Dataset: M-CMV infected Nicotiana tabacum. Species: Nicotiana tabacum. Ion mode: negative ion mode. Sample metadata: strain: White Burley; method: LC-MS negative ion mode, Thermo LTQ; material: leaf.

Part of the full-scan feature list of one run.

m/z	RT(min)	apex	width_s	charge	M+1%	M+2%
642.1	5.84	4.0e3	4	-	-	-
215.2	5.84	2.8e3	5	-	-	-
979.0	5.84	2.7e3	8	-	-	-
222.3	5.84	2.3e3	6	-	-	-
612.9	5.84	2.2e3	7	-	-	-
536.7	5.84	1.9e3	3	-	-	-
826.9	5.84	1.6e3	5	-	-	-
883.7	5.84	1.6e3	5	-	-	-
294.4	5.84	1.3e3	29	-	-	-
905.8	5.84	1.1e3	4	-	-	-
354.4	5.84	4.5e3	5	-	-	-
153.1	5.84	4.2e3	4	-	-	-
685.1	5.84	4.0e3	4	-	-	-
455.4	5.84	3.1e3	4	-	-	-
726.7	5.84	2.6e3	3	-	-	-
869.7	5.84	2.5e3	11	-	-	-
251.3	5.84	2.2e3	11	-	-	-
191.3	5.84	2.0e3	4	-	-	-
697.3	5.84	2.0e3	3	-	-	-
692.6	5.84	1.9e3	10	-	-	-
621.7	5.84	1.8e3	7	-	-	-
264.4	5.84	1.7e3	9	-	-	-
326.5	5.84	1.2e3	7	-	-	-
353.5	5.85	4.9e3	6	-	-	-
743.5	5.85	4.9e3	3	-	-	-
339.5	5.85	4.2e3	4	-	-	-
430.5	5.85	3.9e3	4	-	-	-
965.5	5.85	3.9e3	6	-	-	-
687.4	5.85	3.5e3	4	-	-	-
794.7	5.85	3.3e3	7	-	-	-
643.0	5.85	2.7e3	2	-	-	-
891.7	5.85	2.5e3	3	1	87	-
182.3	5.85	1.9e3	6	-	-	-
455.0	5.85	1.9e3	6	-	-	-
904.2	5.85	1.7e3	3	-	-	-
341.4	5.85	1.6e3	5	-	-	-
931.6	5.85	1.5e3	11	-	-	-
706.6	5.85	1.3e3	4	-	-	-
930.6	5.85	1.0e3	5	-	-	-
650.8	5.85	6.2e2	3	-	-	-
817.8	5.86	4.9e3	3	1	47	-
265.3	5.86	4.8e3	4	-	-	-
384.6	5.86	4.6e3	4	-	-	-
441.1	5.86	3.9e3	2	-	-	-
744.2	5.86	3.6e3	3	-	-	-
848.9	5.86	3.0e3	4	-	-	-
973.3	5.86	2.4e3	4	-	-	-
117.1	5.86	2.4e3	8	-	-	-
502.6	5.86	2.2e3	5	-	-	-
757.6	5.86	2.0e3	17	-	-	-
223.2	5.86	1.7e3	21	-	-	-
421.2	5.87	4.5e3	3	-	-	-
755.4	5.87	3.7e3	7	-	-	-
808.7	5.87	3.6e3	7	1	42	-
691.4	5.87	3.0e3	4	-	-	-
889.3	5.87	3.0e3	3	-	-	-
415.2	5.87	3.0e3	5	-	-	-
985.6	5.87	2.8e3	7	-	-	-
865.6	5.87	2.8e3	7	-	-	-
796.8	5.87	2.7e3	3	-	-	-
523.4	5.87	2.7e3	7	-	-	-
427.9	5.87	2.6e3	5	-	-	-
727.4	5.87	2.3e3	4	-	-	-
391.2	5.87	2.2e3	5	-	-	-
700.7	5.87	2.0e3	8	-	-	-
676.6	5.87	2.0e3	3	-	-	-
678.8	5.87	1.9e3	3	-	-	-
770.9	5.87	1.7e3	4	-	-	-
615.3	5.87	1.5e3	3	-	-	-
786.2	5.87	1.5e3	3	-	-	-
224.4	5.87	1.4e3	4	-	-	-
508.3	5.87	1.4e3	3	-	-	-
390.2	5.87	1.3e3	3	-	-	-
201.2	5.87	1.2e3	17	-	-	-
701.6	5.87	4.8e3	13	-	-	-
821.7	5.87	3.8e3	9	-	-	-
805.0	5.87	3.0e3	7	-	-	-
855.5	5.87	2.9e3	3	-	-	-
229.2	5.87	2.8e3	3	-	-	-
782.6	5.87	2.8e3	3	-	-	-
978.1	5.87	2.1e3	3	-	-	-
649.7	5.87	2.1e3	9	-	-	-
313.4	5.87	1.7e3	5	-	-	-
524.5	5.87	1.6e3	6	-	-	-
499.7	5.87	1.5e3	3	-	-	-
584.7	5.87	1.4e3	3	-	-	-
887.3	5.88	3.7e3	2	1	51	-
836.6	5.88	2.9e3	4	-	-	-
434.7	5.88	2.1e3	5	-	-	-
474.6	5.88	1.8e3	14	-	-	-
685.7	5.88	1.7e3	4	-	-	-
634.7	5.88	1.7e3	2	-	-	-
608.0	5.88	1.6e3	4	-	-	-
451.4	5.88	1.6e3	10	-	-	-
964.6	5.88	1.6e3	8	-	-	-
967.7	5.88	1.5e3	4	-	-	-
578.8	5.88	1.4e3	4	-	-	-
611.8	5.88	1.2e3	4	-	-	-
457.4	5.88	1.1e3	4	-	-	-
509.5	5.88	9.7e2	4	-	-	-
